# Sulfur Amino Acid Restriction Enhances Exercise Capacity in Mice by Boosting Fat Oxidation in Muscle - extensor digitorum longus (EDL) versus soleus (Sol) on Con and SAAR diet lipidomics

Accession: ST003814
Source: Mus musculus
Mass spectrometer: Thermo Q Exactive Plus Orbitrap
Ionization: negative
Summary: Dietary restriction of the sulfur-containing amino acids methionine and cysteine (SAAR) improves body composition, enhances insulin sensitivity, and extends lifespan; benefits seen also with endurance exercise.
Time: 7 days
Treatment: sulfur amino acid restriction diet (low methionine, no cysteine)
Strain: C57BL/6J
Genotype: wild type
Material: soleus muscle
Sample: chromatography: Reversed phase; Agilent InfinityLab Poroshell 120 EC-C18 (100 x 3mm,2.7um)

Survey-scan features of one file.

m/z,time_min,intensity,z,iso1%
355.158,10.88,1.6e5,-,-
983.875,10.88,1.5e5,1,79
477.198,10.88,1.4e5,-,-
435.314,10.88,1.3e5,-,-
664.965,10.88,1.3e5,1,28
219.855,10.88,1.3e5,-,-
254.843,10.88,1.2e5,-,-
742.665,10.88,1.1e5,-,-
485.312,10.88,1.1e5,-,-
485.216,10.88,1.1e5,-,-
277.181,10.88,1.0e5,-,-
631.422,10.88,1.0e5,-,-
317.160,10.88,9.4e4,-,-
231.087,10.88,9.4e4,-,-
223.134,10.88,9.2e4,-,-
417.212,10.88,9.1e4,-,-
422.214,10.88,8.3e4,-,-
270.216,10.88,8.3e4,-,-
325.166,10.88,8.3e4,-,-
254.585,10.88,8.2e4,-,-
223.886,10.88,4.5e4,-,-
301.129,10.88,4.4e4,-,-
559.201,10.88,3.5e4,-,-
313.130,10.88,3.5e4,-,-
627.413,10.88,3.3e4,-,-
235.171,10.88,3.0e4,-,-
353.209,10.91,1.9e5,-,-
460.343,10.91,1.6e5,-,-
431.112,10.91,1.5e5,-,-
779.465,10.91,1.4e5,1,24
393.267,10.91,1.3e5,-,-
430.113,10.91,1.3e5,-,-
329.161,10.91,1.2e5,-,-
351.221,10.91,1.2e5,-,-
221.852,10.91,1.2e5,-,-
283.192,10.91,1.1e5,-,-
273.134,10.91,1.1e5,-,-
427.114,10.91,1.0e5,-,-
732.294,10.91,9.5e4,-,-
488.151,10.91,9.0e4,-,-
432.114,10.91,8.9e4,-,-
673.469,10.91,8.8e4,-,-
299.150,10.91,8.7e4,-,-
259.118,10.91,8.5e4,-,-
315.254,10.91,8.3e4,-,-
271.192,10.91,5.2e4,-,-
411.348,10.91,5.2e4,-,-
429.112,10.91,5.1e4,-,-
490.147,10.91,5.1e4,-,-
341.161,10.91,4.6e4,-,-
423.222,10.91,4.3e4,-,-
483.133,10.91,4.3e4,-,-
721.468,10.91,4.3e4,-,-
685.396,10.91,4.3e4,-,-
243.087,10.91,4.1e4,-,-
761.305,10.91,3.9e4,-,-
662.970,10.91,3.8e4,-,-
431.229,10.91,3.7e4,-,-
333.156,10.91,3.6e4,-,-
237.150,10.91,3.5e4,-,-
461.239,10.91,3.1e4,-,-
758.614,10.93,1.5e5,-,-
255.623,10.93,1.3e5,-,-
241.108,10.93,1.2e5,-,-
583.245,10.93,1.2e5,-,-
414.079,10.93,1.1e5,-,-
229.145,10.93,9.3e4,-,-
381.338,10.93,9.2e4,-,-
758.969,10.93,8.1e4,1,47
315.145,10.93,8.1e4,-,-
323.221,10.93,7.8e4,-,-
283.155,10.93,7.8e4,-,-
215.129,10.93,7.4e4,-,-
481.426,10.93,7.0e4,-,-
357.192,10.93,6.8e4,-,-
255.885,10.93,5.6e4,-,-
388.285,10.93,4.6e4,-,-
439.379,10.93,4.5e4,-,-
683.547,10.93,4.4e4,-,-
537.452,10.93,4.0e4,-,-
591.413,10.93,3.6e4,-,-
371.171,10.93,3.1e4,-,-
331.140,10.93,3.0e4,-,-
998.770,10.93,3.0e4,-,-
340.212,10.95,1.7e5,-,-
257.139,10.95,1.2e5,-,-
225.113,10.95,7.3e4,-,-
373.187,10.95,7.3e4,-,-
673.417,10.95,7.1e4,-,-
253.145,10.95,6.1e4,-,-
222.830,10.95,5.5e4,-,-
679.634,10.95,5.0e4,-,-
477.213,10.95,5.0e4,-,-
201.077,10.95,3.4e4,-,-
429.213,10.95,3.1e4,-,-
527.359,10.95,3.0e4,-,-
945.573,10.98,1.4e5,1,60
451.416,10.98,1.3e5,1,47
521.458,10.98,6.7e4,-,-
229.108,10.98,6.5e4,-,-
